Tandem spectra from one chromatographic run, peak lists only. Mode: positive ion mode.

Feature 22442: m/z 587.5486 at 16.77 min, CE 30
90.979 16
136.066 15
167.019 16
207.034 14
587.552 100

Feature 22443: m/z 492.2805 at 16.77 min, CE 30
102.128 100
160.591 31
197.666 28
268.750 30

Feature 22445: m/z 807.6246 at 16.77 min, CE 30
184.073 100
243.027 35
325.623 33
356.301 33

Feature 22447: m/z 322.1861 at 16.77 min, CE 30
135.936 94
141.842 100
144.053 90
248.094 83

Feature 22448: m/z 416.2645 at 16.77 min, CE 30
115.185 95
149.197 76
273.574 83
289.869 100

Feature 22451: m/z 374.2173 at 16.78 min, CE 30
88.112 100
88.642 52
102.031 39

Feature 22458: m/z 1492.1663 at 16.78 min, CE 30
184.074 5
591.571 79
592.576 11
619.566 100
620.566 11

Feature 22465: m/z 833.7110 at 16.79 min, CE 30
102.127 100
184.072 6
591.573 36
653.625 8

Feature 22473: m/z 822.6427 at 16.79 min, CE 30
184.073 35
185.077 13
186.078 10
565.036 2
822.643 100

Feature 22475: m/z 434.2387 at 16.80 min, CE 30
64.457 72
88.112 100
132.818 74
145.453 74
177.767 77
233.384 68

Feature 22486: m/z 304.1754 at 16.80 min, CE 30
56.569 99
102.468 95
123.445 87
178.165 88
290.732 100

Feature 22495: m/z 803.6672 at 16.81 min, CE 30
116.985 6
142.831 7
184.073 100
185.078 10
250.252 14
251.257 17
252.258 7
484.466 8

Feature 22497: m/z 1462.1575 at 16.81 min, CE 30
184.072 38
325.272 12
339.290 21
353.308 12
541.741 8
591.569 100
592.578 13
702.003 10

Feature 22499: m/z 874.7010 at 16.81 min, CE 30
184.073 100
350.988 5
633.026 5

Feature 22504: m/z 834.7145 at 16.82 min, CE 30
102.128 100
127.826 13
138.891 10
184.074 33
188.008 11
379.002 13
393.061 10
542.143 12
545.606 10
592.576 30

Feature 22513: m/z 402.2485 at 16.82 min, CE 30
64.398 67
73.908 71
88.112 100
118.911 70

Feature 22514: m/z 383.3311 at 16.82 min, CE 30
151.054 20
383.330 100

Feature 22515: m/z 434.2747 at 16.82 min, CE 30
56.003 88
56.671 71
56.846 75
97.065 100
132.527 82

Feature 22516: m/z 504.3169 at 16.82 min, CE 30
99.686 80
102.235 88
113.724 83
120.422 93
185.135 100
186.440 83
272.399 86

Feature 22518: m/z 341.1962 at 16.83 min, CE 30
54.165 77
56.914 75
58.194 86
66.779 76
104.657 94
113.145 100
132.369 81
137.882 90

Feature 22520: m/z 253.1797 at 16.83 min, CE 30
65.165 100
79.996 71
94.934 70

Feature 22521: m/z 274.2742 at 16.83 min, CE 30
113.059 19
143.847 15
171.088 13
274.274 100

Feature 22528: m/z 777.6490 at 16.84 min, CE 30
184.073 100
247.126 29
309.953 31
651.673 31
679.788 29

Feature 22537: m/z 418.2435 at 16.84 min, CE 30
53.347 48
72.832 55
79.334 62
88.112 100
92.652 62
172.763 57
342.259 52

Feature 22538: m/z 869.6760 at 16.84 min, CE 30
98.868 83
290.810 86
300.936 95
319.186 91
374.049 81
378.937 100
437.844 91
756.787 91

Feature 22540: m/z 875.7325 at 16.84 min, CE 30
184.073 100
185.076 8
637.597 5
817.676 7

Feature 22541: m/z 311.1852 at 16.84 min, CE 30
60.662 95
83.417 92
125.179 96
219.801 100

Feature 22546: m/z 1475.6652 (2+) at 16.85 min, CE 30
326.430 20
335.861 18
338.768 18
558.292 19
591.568 100
592.576 35
754.578 56
755.572 37
1556.236 22

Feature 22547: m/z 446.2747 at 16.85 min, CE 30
50.364 32
59.510 30
65.389 32
70.975 31
88.112 100
167.534 32
430.980 33

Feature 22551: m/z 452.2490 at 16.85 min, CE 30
239.149 100
331.109 52
334.364 51

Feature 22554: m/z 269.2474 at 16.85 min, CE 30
64.156 100
68.338 99
85.498 92
97.920 85
115.922 79

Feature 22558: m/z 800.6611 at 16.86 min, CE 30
184.073 100
236.237 6
238.252 10
250.253 57
268.264 4
590.589 5
602.589 14
604.605 4
617.551 8
620.598 6

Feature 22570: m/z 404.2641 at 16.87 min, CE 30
88.112 100
99.430 40
137.247 41
237.921 34
278.754 38

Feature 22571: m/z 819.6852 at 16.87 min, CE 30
86.096 7
88.112 4
184.073 100
185.077 39
186.078 25

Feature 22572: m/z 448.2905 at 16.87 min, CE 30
59.060 35
88.112 100
123.080 27
173.877 21

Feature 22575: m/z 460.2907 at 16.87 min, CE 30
88.112 50
91.938 28
102.128 45
119.086 85
131.989 29
143.970 29
159.066 100
383.317 71

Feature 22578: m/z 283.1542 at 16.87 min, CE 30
53.990 89
56.912 85
78.052 74
80.985 100
84.922 87
84.967 80
90.862 98
96.871 78
103.918 77
107.909 73
111.939 92
120.916 72
127.054 78
130.851 78
134.028 80
135.054 78
138.126 84
146.973 84
154.845 79
173.201 75
184.852 77
187.965 79
204.986 83
208.769 75
233.283 87
233.837 89
254.126 82
257.307 75

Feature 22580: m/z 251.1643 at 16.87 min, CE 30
58.945 100
85.536 97

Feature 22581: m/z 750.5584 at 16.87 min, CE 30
88.112 100
89.115 10
172.967 10
190.083 10
191.834 9
242.996 9
491.445 12

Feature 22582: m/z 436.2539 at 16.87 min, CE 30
51.901 6
71.085 14
149.023 100
167.035 17

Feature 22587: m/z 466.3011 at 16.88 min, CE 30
51.794 94
84.357 94
88.113 100

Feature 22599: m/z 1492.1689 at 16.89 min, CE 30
184.073 36
193.018 34
401.733 33
591.571 100
619.569 84

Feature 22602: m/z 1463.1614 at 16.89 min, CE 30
160.005 8
184.074 24
591.571 100
592.572 16

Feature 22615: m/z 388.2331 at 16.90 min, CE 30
52.835 14
57.134 15
65.525 14
88.112 100
96.240 16
200.755 17
336.643 14
344.163 17

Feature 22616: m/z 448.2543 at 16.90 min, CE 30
59.060 20
63.474 18
78.644 16
88.112 100
102.127 22
121.396 18
151.314 16
175.465 15
199.637 17

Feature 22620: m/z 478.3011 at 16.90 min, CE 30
59.060 10
88.112 100
88.775 4
156.108 5
244.473 5

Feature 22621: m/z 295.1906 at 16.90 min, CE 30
63.200 66
68.725 63
116.077 100
124.159 76
228.608 66

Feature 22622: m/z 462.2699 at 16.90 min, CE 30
59.060 64
88.112 100
99.009 31
101.099 32
102.128 55

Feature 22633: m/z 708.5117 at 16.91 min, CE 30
101.117 7
295.695 6
340.412 6
359.926 6
439.201 14
479.536 6
495.268 100
496.271 10
551.329 100
552.335 10
607.392 71
608.396 9
663.455 27

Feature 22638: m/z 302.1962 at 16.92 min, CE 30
50.377 100
50.434 97

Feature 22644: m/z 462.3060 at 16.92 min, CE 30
59.061 77
88.112 94
102.128 100
216.108 37
459.838 39

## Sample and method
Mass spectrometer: Thermo Orbitrap ID-X Tribrid
Run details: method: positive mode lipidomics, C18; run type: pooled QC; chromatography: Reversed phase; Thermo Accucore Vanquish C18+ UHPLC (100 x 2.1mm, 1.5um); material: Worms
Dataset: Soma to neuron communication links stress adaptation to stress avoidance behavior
